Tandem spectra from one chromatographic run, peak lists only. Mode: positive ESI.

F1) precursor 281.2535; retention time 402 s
{95.088/100; 109.104/68; 133.104/65; 81.072/57; 119.088/52; 105.072/51; 147.120/50; 83.088/46; 93.072/42; 107.088/42}

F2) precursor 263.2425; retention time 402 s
{95.088/100; 81.072/75; 133.104/50; 109.104/49; 93.073/48; 107.088/44; 105.072/37; 121.104/34; 245.231/33; 91.057/33}

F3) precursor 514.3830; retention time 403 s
{514.383/100; 163.079/16; 105.036/15; 503.149/12; 362.135/10; 399.121/8; 504.152/4; 301.115/4; 381.109/3; 400.127/2}

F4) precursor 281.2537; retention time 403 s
{95.088/100; 133.104/75; 81.072/68; 109.103/63; 147.120/54; 93.072/52; 105.072/51; 119.088/51; 83.088/50; 107.087/43}

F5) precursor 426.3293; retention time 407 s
{426.328/100; 85.031/12; 337.213/6; 309.286/6; 355.222/5; 105.036/4; 215.026/3; 179.006/3; 197.015/3; 144.105/3}

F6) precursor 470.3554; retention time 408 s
{470.356/100; 227.205/35; 228.210/4; 321.127/3; 161.068/3; 105.035/3; 196.088/3; 233.076/3; 163.079/2; 89.063/2}

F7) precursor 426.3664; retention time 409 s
{85.030/100; 227.205/40; 337.212/26; 105.036/26; 355.230/23; 309.286/21; 196.090/20; 163.079/18; 174.076/18; 240.115/17}

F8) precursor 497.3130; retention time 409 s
{227.206/100; 497.311/76; 228.209/17; 494.803/12; 494.301/11; 196.089/7; 174.076/7; 218.104/5; 89.062/5; 95.087/4}

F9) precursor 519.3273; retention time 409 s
{519.327/100; 227.205/91; 228.208/17; 133.088/16; 516.315/12; 121.067/11; 89.062/11; 277.100/8; 516.819/8; 251.089/6}

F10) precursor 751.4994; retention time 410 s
{751.499/100; 749.464/9; 749.966/8; 227.206/2; 228.209/1; 133.089/1; 247.211/1; 229.212/1}

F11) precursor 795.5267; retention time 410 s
{795.526/100; 793.493/4; 793.994/4; 227.205/3; 228.209/2; 229.212/1; 133.088/1}

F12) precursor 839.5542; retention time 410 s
{839.553/100; 227.206/4; 228.209/2; 837.520/1; 838.023/1; 133.089/1; 229.211/1}

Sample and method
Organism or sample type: Homo sapiens
MS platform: maXis
Run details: clinical group: preterm infant; method: C18 RP-UHPLC, positive mode, Bruker maXis; material: infant stool
Project: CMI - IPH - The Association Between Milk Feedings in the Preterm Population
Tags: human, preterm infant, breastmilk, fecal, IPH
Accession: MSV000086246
